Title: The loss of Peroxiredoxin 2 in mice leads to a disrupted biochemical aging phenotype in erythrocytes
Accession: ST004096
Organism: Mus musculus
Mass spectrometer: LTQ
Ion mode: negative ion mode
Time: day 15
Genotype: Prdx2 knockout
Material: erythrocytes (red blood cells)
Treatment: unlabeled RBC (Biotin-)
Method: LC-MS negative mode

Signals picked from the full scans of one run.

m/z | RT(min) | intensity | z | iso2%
180.2 | 5.49 | 7.2e3 | - | -
454.4 | 5.49 | 6.9e3 | - | -
896.5 | 5.49 | 6.1e3 | - | -
418.0 | 5.49 | 5.8e3 | - | -
902.9 | 5.49 | 5.8e3 | - | -
716.3 | 5.49 | 5.7e3 | - | -
653.4 | 5.49 | 5.3e3 | - | -
863.6 | 5.49 | 4.6e3 | - | -
655.8 | 5.49 | 4.1e3 | - | -
453.4 | 5.49 | 3.9e3 | - | -
658.2 | 5.49 | 3.9e3 | - | -
219.3 | 5.50 | 1.1e4 | - | -
401.1 | 5.50 | 7.7e3 | - | -
383.3 | 5.50 | 7.2e3 | - | -
555.5 | 5.50 | 6.5e3 | - | -
889.0 | 5.50 | 5.4e3 | - | -
538.6 | 5.50 | 5.2e3 | - | -
591.5 | 5.50 | 3.1e3 | - | -
887.1 | 5.51 | 1.1e4 | - | -
231.2 | 5.51 | 6.8e3 | - | -
868.3 | 5.51 | 6.2e3 | - | -
523.4 | 5.51 | 4.8e3 | - | -
237.1 | 5.51 | 4.2e3 | - | -
100.2 | 5.51 | 3.4e3 | - | -
422.6 | 5.51 | 1.2e4 | - | -
606.4 | 5.51 | 7.7e3 | - | -
433.5 | 5.51 | 6.9e3 | - | -
826.2 | 5.51 | 6.4e3 | - | -
181.2 | 5.51 | 6.3e3 | - | -
174.3 | 5.51 | 5.0e3 | - | -
516.2 | 5.51 | 4.3e3 | - | -
118.2 | 5.51 | 4.0e3 | - | -
203.2 | 5.51 | 3.1e3 | - | -
262.3 | 5.51 | 2.3e3 | - | -
393.0 | 5.52 | 1.0e4 | - | -
882.1 | 5.52 | 8.8e3 | 1 | -
424.2 | 5.52 | 6.9e3 | - | -
342.4 | 5.52 | 6.8e3 | - | -
593.8 | 5.52 | 6.7e3 | - | -
421.3 | 5.52 | 6.5e3 | - | -
144.3 | 5.52 | 6.2e3 | - | -
494.4 | 5.52 | 6.0e3 | - | -
646.0 | 5.52 | 5.1e3 | - | -
628.3 | 5.52 | 3.7e3 | - | -
326.5 | 5.53 | 1.2e4 | - | -
635.1 | 5.53 | 1.1e4 | - | -
380.3 | 5.53 | 1.0e4 | - | -
201.2 | 5.53 | 9.3e3 | - | -
872.4 | 5.53 | 9.2e3 | - | -
537.6 | 5.53 | 7.7e3 | - | -
597.3 | 5.53 | 7.3e3 | - | -
903.6 | 5.53 | 6.7e3 | - | -
480.4 | 5.53 | 6.2e3 | - | -
389.3 | 5.53 | 6.1e3 | - | -
494.9 | 5.53 | 6.1e3 | - | -
356.3 | 5.53 | 6.1e3 | - | -
605.6 | 5.53 | 5.4e3 | - | -
890.4 | 5.53 | 5.3e3 | 1 | -
391.0 | 5.53 | 5.3e3 | - | -
580.4 | 5.53 | 5.0e3 | - | -
369.1 | 5.53 | 4.8e3 | - | -
705.0 | 5.53 | 4.8e3 | - | -
829.9 | 5.53 | 3.2e3 | - | -
272.4 | 5.53 | 3.2e3 | - | -
550.7 | 5.53 | 1.1e4 | - | -
397.8 | 5.53 | 6.1e3 | - | -
696.4 | 5.53 | 5.1e3 | - | -
640.3 | 5.53 | 5.0e3 | - | -
641.6 | 5.53 | 3.8e3 | - | -
202.2 | 5.53 | 3.7e3 | - | -
630.0 | 5.53 | 2.9e3 | - | -
247.2 | 5.54 | 1.0e4 | - | -
646.7 | 5.54 | 1.0e4 | - | -
881.1 | 5.54 | 8.1e3 | - | -
399.2 | 5.54 | 6.7e3 | - | -
394.3 | 5.54 | 6.7e3 | - | -
264.3 | 5.54 | 5.3e3 | - | -
697.1 | 5.54 | 5.1e3 | - | -
736.3 | 5.54 | 4.2e3 | - | -
548.6 | 5.54 | 3.5e3 | - | -
519.6 | 5.54 | 1.2e4 | - | -
805.2 | 5.54 | 9.1e3 | - | -
618.5 | 5.54 | 6.5e3 | - | -
793.9 | 5.54 | 5.6e3 | - | -
465.4 | 5.54 | 5.3e3 | - | -
889.3 | 5.54 | 5.2e3 | - | -
235.2 | 5.54 | 5.0e3 | - | -
668.4 | 5.54 | 4.7e3 | - | -
148.2 | 5.54 | 4.6e3 | - | -
710.3 | 5.54 | 4.2e3 | - | -
362.4 | 5.54 | 3.6e3 | - | -
824.2 | 5.54 | 3.2e3 | - | -
656.5 | 5.54 | 2.6e3 | - | -
448.4 | 5.55 | 1.3e4 | - | -
663.8 | 5.55 | 9.5e3 | - | -
460.5 | 5.55 | 8.5e3 | - | -
639.5 | 5.55 | 7.9e3 | - | -
866.4 | 5.55 | 7.3e3 | - | -
690.4 | 5.55 | 6.2e3 | - | -
691.8 | 5.55 | 5.4e3 | - | -
695.6 | 5.55 | 5.3e3 | - | -
828.3 | 5.55 | 5.2e3 | - | -
408.8 | 5.55 | 4.7e3 | - | -
774.5 | 5.55 | 4.1e3 | - | -
607.6 | 5.55 | 3.8e3 | - | -
706.5 | 5.55 | 3.7e3 | - | -
609.6 | 5.55 | 3.3e3 | - | -
686.2 | 5.55 | 3.0e3 | - | -
787.7 | 5.55 | 2.6e3 | - | -
348.4 | 5.56 | 7.6e3 | - | -
692.3 | 5.56 | 6.4e3 | - | -
762.6 | 5.56 | 5.6e3 | - | -
370.4 | 5.56 | 5.1e3 | - | -
132.2 | 5.56 | 4.9e3 | - | -
388.4 | 5.56 | 4.8e3 | - | -
748.4 | 5.56 | 4.4e3 | - | -
884.1 | 5.56 | 3.9e3 | - | -
566.2 | 5.56 | 3.7e3 | - | -
372.3 | 5.56 | 1.2e4 | - | -
879.7 | 5.56 | 1.1e4 | 1 | -
323.3 | 5.56 | 8.1e3 | - | -
690.6 | 5.56 | 6.6e3 | - | -
391.3 | 5.56 | 6.5e3 | - | -
647.4 | 5.56 | 5.7e3 | - | -
471.2 | 5.56 | 5.5e3 | - | -
495.2 | 5.56 | 5.5e3 | - | -
209.2 | 5.56 | 5.4e3 | - | -
693.3 | 5.56 | 5.0e3 | - | -
704.3 | 5.56 | 4.2e3 | - | -
863.0 | 5.56 | 3.9e3 | - | -
210.2 | 5.56 | 3.5e3 | - | -
743.4 | 5.56 | 3.1e3 | - | -
492.3 | 5.56 | 3.0e3 | - | -
753.7 | 5.56 | 2.9e3 | - | -
208.2 | 5.57 | 1.3e4 | - | -
720.7 | 5.57 | 7.3e3 | - | -
463.6 | 5.57 | 7.0e3 | - | -
709.3 | 5.57 | 6.9e3 | - | -
775.6 | 5.57 | 6.4e3 | - | -
902.4 | 5.57 | 6.3e3 | - | -
387.3 | 5.57 | 6.2e3 | - | -
632.8 | 5.57 | 6.0e3 | - | -
472.4 | 5.57 | 4.6e3 | - | -
707.4 | 5.57 | 4.2e3 | - | -
788.7 | 5.57 | 4.2e3 | - | -
485.4 | 5.57 | 4.2e3 | - | -
779.8 | 5.57 | 2.7e3 | - | -
507.5 | 5.57 | 1.3e4 | - | -
595.3 | 5.57 | 1.1e4 | 1 | -
374.4 | 5.57 | 9.3e3 | - | -
211.2 | 5.57 | 9.0e3 | - | -
153.1 | 5.57 | 7.7e3 | - | -
410.5 | 5.57 | 7.4e3 | - | -
418.7 | 5.57 | 7.3e3 | - | -
400.2 | 5.57 | 7.0e3 | - | -
371.4 | 5.57 | 6.9e3 | - | -
840.1 | 5.57 | 6.9e3 | - | -
197.1 | 5.57 | 5.9e3 | - | -
162.2 | 5.57 | 5.7e3 | - | -
820.9 | 5.57 | 5.7e3 | - | -
855.7 | 5.57 | 5.5e3 | - | -
324.3 | 5.57 | 4.3e3 | - | -
538.5 | 5.57 | 4.2e3 | - | -
266.5 | 5.57 | 3.0e3 | - | -
420.4 | 5.58 | 1.3e4 | - | -
652.8 | 5.58 | 9.3e3 | - | -
802.5 | 5.58 | 6.7e3 | - | -
413.3 | 5.58 | 5.5e3 | - | -
554.5 | 5.58 | 5.2e3 | - | -
572.4 | 5.58 | 5.2e3 | - | -
680.6 | 5.58 | 4.6e3 | - | -
609.1 | 5.58 | 3.9e3 | - | -
178.1 | 5.58 | 3.9e3 | - | -
624.7 | 5.58 | 2.9e3 | - | -
373.4 | 5.59 | 1.2e4 | - | -
398.5 | 5.59 | 1.1e4 | - | -
654.1 | 5.59 | 9.7e3 | - | -
375.3 | 5.59 | 8.8e3 | - | -
424.7 | 5.59 | 7.5e3 | - | -
450.4 | 5.59 | 7.3e3 | - | -
691.1 | 5.59 | 7.3e3 | - | -
694.2 | 5.59 | 7.1e3 | - | -
731.5 | 5.59 | 7.0e3 | - | -
504.2 | 5.59 | 6.2e3 | - | -
368.4 | 5.59 | 5.9e3 | - | -
681.9 | 5.59 | 5.8e3 | - | -
680.2 | 5.59 | 5.8e3 | - | -
678.7 | 5.59 | 5.1e3 | - | -
890.3 | 5.59 | 4.9e3 | - | -
369.4 | 5.59 | 4.9e3 | - | -
909.8 | 5.59 | 3.7e3 | - | -
876.5 | 5.59 | 1.2e4 | - | -
441.6 | 5.59 | 1.1e4 | - | -
645.7 | 5.59 | 1.1e4 | - | -
644.7 | 5.59 | 8.8e3 | - | -
705.5 | 5.59 | 5.6e3 | - | -
437.4 | 5.59 | 5.4e3 | - | -
689.2 | 5.59 | 4.9e3 | - | -
510.4 | 5.59 | 3.9e3 | - | -
226.2 | 5.59 | 3.1e3 | - | -
552.3 | 5.60 | 1.2e4 | - | -
553.5 | 5.60 | 7.4e3 | - | -
436.7 | 5.60 | 7.3e3 | - | -
114.2 | 5.60 | 7.1e3 | - | -
732.6 | 5.60 | 6.9e3 | - | -
839.7 | 5.60 | 6.9e3 | - | -
366.4 | 5.60 | 6.8e3 | - | -
223.2 | 5.60 | 4.6e3 | - | -
520.3 | 5.61 | 1.3e4 | - | -
418.4 | 5.61 | 1.2e4 | - | -
228.7 | 5.61 | 1.2e4 | - | -
493.4 | 5.61 | 1.1e4 | - | -
169.2 | 5.61 | 9.2e3 | - | -
902.9 | 5.61 | 6.9e3 | 1 | -
806.3 | 5.61 | 6.3e3 | - | -
451.4 | 5.61 | 6.2e3 | - | -
242.6 | 5.61 | 5.7e3 | - | -
464.1 | 5.61 | 4.5e3 | - | -
264.3 | 5.61 | 4.0e3 | - | -
535.6 | 5.61 | 3.6e3 | - | -
803.6 | 5.62 | 1.3e4 | - | -
773.6 | 5.62 | 1.2e4 | 1 | -
188.3 | 5.62 | 1.2e4 | - | -
127.3 | 5.62 | 1.1e4 | - | -
696.1 | 5.62 | 1.0e4 | - | -
829.3 | 5.62 | 9.3e3 | - | -
376.2 | 5.62 | 9.2e3 | - | -
483.7 | 5.62 | 9.2e3 | - | -
682.9 | 5.62 | 8.8e3 | - | -
666.6 | 5.62 | 8.4e3 | - | -
193.2 | 5.62 | 7.9e3 | - | -
116.2 | 5.62 | 6.9e3 | - | -
617.9 | 5.62 | 5.7e3 | - | -
750.5 | 5.62 | 1.3e4 | - | -
880.1 | 5.62 | 1.2e4 | - | -
504.8 | 5.62 | 1.2e4 | - | -
129.1 | 5.62 | 1.2e4 | - | -
443.3 | 5.62 | 1.2e4 | - | -
125.2 | 5.62 | 1.2e4 | - | -
920.5 | 5.62 | 1.1e4 | - | -
742.4 | 5.62 | 1.0e4 | - | -
740.4 | 5.62 | 9.9e3 | - | -
486.4 | 5.62 | 9.7e3 | - | -
643.0 | 5.62 | 7.8e3 | - | -
971.4 | 5.62 | 4.6e3 | - | -
198.2 | 5.63 | 1.3e4 | - | -
152.2 | 5.63 | 1.1e4 | - | -
847.7 | 5.63 | 9.3e3 | - | -
117.2 | 5.63 | 9.1e3 | - | -
212.1 | 5.63 | 8.6e3 | - | -
196.1 | 5.63 | 8.5e3 | - | -
725.4 | 5.63 | 7.5e3 | - | -
384.4 | 5.63 | 7.3e3 | - | -
383.4 | 5.63 | 7.3e3 | - | -
487.4 | 5.63 | 7.0e3 | - | -
438.4 | 5.63 | 7.0e3 | - | -
912.4 | 5.63 | 6.8e3 | - | -
542.1 | 5.63 | 6.4e3 | - | -
470.1 | 5.63 | 6.3e3 | - | -
715.1 | 5.63 | 5.7e3 | - | -
489.3 | 5.63 | 5.7e3 | - | -
590.2 | 5.63 | 2.9e3 | - | -
360.4 | 5.63 | 1.3e4 | - | -
776.5 | 5.63 | 9.5e3 | - | -
498.2 | 5.63 | 9.0e3 | - | -
804.9 | 5.63 | 8.6e3 | - | -
726.7 | 5.63 | 8.4e3 | - | -
787.4 | 5.63 | 7.7e3 | - | -
484.1 | 5.63 | 6.8e3 | - | -
513.2 | 5.63 | 4.6e3 | - | -
751.4 | 5.64 | 1.1e4 | 1 | -
422.5 | 5.64 | 9.3e3 | - | -
210.1 | 5.64 | 8.9e3 | - | -
192.3 | 5.64 | 7.8e3 | - | -
497.5 | 5.64 | 4.3e3 | - | -
600.0 | 5.65 | 1.3e4 | - | -
341.3 | 5.65 | 9.1e3 | - | -
720.4 | 5.65 | 8.4e3 | - | -
226.4 | 5.65 | 7.8e3 | - | -
879.4 | 5.65 | 6.2e3 | - | -
386.7 | 5.65 | 5.2e3 | - | -
882.0 | 5.65 | 1.1e4 | - | -
629.1 | 5.65 | 1.1e4 | - | -
686.8 | 5.65 | 9.7e3 | 1 | -
370.7 | 5.65 | 8.7e3 | - | -
395.6 | 5.65 | 7.8e3 | - | -
396.4 | 5.65 | 7.5e3 | - | -
677.1 | 5.65 | 6.7e3 | - | -
804.4 | 5.65 | 6.4e3 | - | -
289.2 | 5.65 | 5.7e3 | - | -
523.5 | 5.65 | 5.6e3 | - | -
224.2 | 5.65 | 3.2e3 | - | -
343.7 | 5.66 | 1.3e4 | - | -
773.6 | 5.66 | 1.2e4 | - | -
408.4 | 5.66 | 9.7e3 | - | -
633.9 | 5.66 | 7.3e3 | - | -
153.1 | 5.66 | 6.7e3 | - | -
305.3 | 5.66 | 6.1e3 | - | -
367.4 | 5.66 | 5.9e3 | - | -
710.3 | 5.66 | 5.8e3 | - | -
930.1 | 5.66 | 5.2e3 | - | -
523.0 | 5.66 | 4.8e3 | - | -
502.3 | 5.67 | 1.2e4 | - | -
424.3 | 5.67 | 1.0e4 | - | -
353.4 | 5.67 | 1.0e4 | - | -
398.3 | 5.67 | 7.9e3 | - | -
249.3 | 5.67 | 7.4e3 | - | -
794.5 | 5.67 | 7.2e3 | - | -
494.8 | 5.67 | 6.8e3 | - | -
287.4 | 5.67 | 6.5e3 | - | -
291.3 | 5.67 | 5.1e3 | - | -
855.9 | 5.67 | 4.7e3 | - | -
244.1 | 5.67 | 4.1e3 | - | -
263.0 | 5.67 | 3.4e3 | - | -
684.6 | 5.67 | 2.1e3 | - | -
632.8 | 5.67 | 9.3e3 | - | -
356.4 | 5.67 | 8.9e3 | - | -
691.6 | 5.67 | 8.8e3 | - | -
731.5 | 5.67 | 7.1e3 | - | -
296.5 | 5.67 | 6.1e3 | - | -
467.1 | 5.67 | 5.0e3 | - | -
805.9 | 5.67 | 4.7e3 | - | -
388.6 | 5.67 | 4.6e3 | - | -
850.3 | 5.67 | 4.3e3 | - | -
273.1 | 5.67 | 4.2e3 | - | -
580.6 | 5.67 | 3.8e3 | - | -
849.4 | 5.67 | 3.8e3 | - | -
275.2 | 5.67 | 3.7e3 | - | -
352.7 | 5.68 | 7.7e3 | - | -
552.5 | 5.68 | 5.9e3 | - | -
515.2 | 5.68 | 5.8e3 | - | -
553.5 | 5.68 | 5.2e3 | - | -
306.4 | 5.68 | 3.4e3 | - | -
174.0 | 5.68 | 3.3e3 | - | -
148.2 | 5.68 | 3.2e3 | - | -
908.1 | 5.68 | 3.1e3 | - | -
426.4 | 5.68 | 3.1e3 | - | -
349.3 | 5.69 | 1.3e4 | - | -
621.7 | 5.69 | 9.7e3 | - | -
548.2 | 5.69 | 8.5e3 | - | -
731.8 | 5.69 | 7.6e3 | - | -
674.6 | 5.69 | 7.6e3 | - | -
239.2 | 5.69 | 6.4e3 | - | -
777.8 | 5.69 | 6.1e3 | - | -
449.5 | 5.69 | 5.9e3 | - | -
884.1 | 5.69 | 4.3e3 | - | -
715.2 | 5.69 | 4.0e3 | - | -
262.3 | 5.69 | 3.5e3 | - | -
524.4 | 5.69 | 2.1e3 | - | -
495.5 | 5.69 | 1.1e4 | - | -
901.8 | 5.69 | 8.5e3 | - | -
460.5 | 5.69 | 8.2e3 | - | -
440.3 | 5.69 | 7.5e3 | - | -
301.3 | 5.69 | 6.3e3 | - | -
772.4 | 5.69 | 5.2e3 | - | -
197.2 | 5.69 | 5.1e3 | - | -
393.6 | 5.69 | 4.6e3 | - | -
472.3 | 5.69 | 4.5e3 | - | -
888.9 | 5.69 | 4.0e3 | - | -
376.4 | 5.69 | 3.7e3 | - | -
120.4 | 5.69 | 3.6e3 | - | -
609.5 | 5.69 | 3.1e3 | - | -
456.5 | 5.69 | 3.1e3 | - | -
862.3 | 5.70 | 1.2e4 | - | -
215.2 | 5.70 | 1.1e4 | - | -
352.4 | 5.70 | 7.1e3 | - | -
805.3 | 5.70 | 7.1e3 | - | -
888.2 | 5.70 | 7.1e3 | - | -
554.5 | 5.70 | 5.4e3 | - | -
263.3 | 5.70 | 5.2e3 | - | -
389.0 | 5.70 | 4.7e3 | - | -
323.3 | 5.70 | 4.3e3 | - | -
586.5 | 5.70 | 3.9e3 | - | -
193.2 | 5.70 | 3.2e3 | - | -
154.2 | 5.70 | 3.1e3 | - | -
490.6 | 5.70 | 3.0e3 | - | -
435.4 | 5.70 | 2.7e3 | - | -
425.4 | 5.71 | 8.6e3 | - | -
463.7 | 5.71 | 6.8e3 | - | -
267.2 | 5.71 | 6.3e3 | - | -
668.5 | 5.71 | 5.9e3 | - | -
412.6 | 5.71 | 5.7e3 | - | -
643.6 | 5.71 | 5.3e3 | - | -
521.9 | 5.71 | 5.0e3 | - | -
590.4 | 5.71 | 4.8e3 | - | -
597.5 | 5.71 | 4.7e3 | - | -
767.9 | 5.71 | 4.4e3 | - | -
708.2 | 5.71 | 4.0e3 | - | -
569.1 | 5.71 | 3.8e3 | - | -
598.6 | 5.71 | 3.5e3 | - | -
304.4 | 5.71 | 3.3e3 | - | -
501.4 | 5.71 | 3.2e3 | - | -
858.5 | 5.71 | 1.3e4 | - | -
257.3 | 5.71 | 8.4e3 | - | -
516.0 | 5.71 | 7.8e3 | - | -
242.5 | 5.71 | 6.9e3 | - | -
395.5 | 5.71 | 6.0e3 | - | -
508.5 | 5.71 | 5.7e3 | - | -
673.3 | 5.71 | 4.8e3 | - | -
439.4 | 5.71 | 4.8e3 | - | -
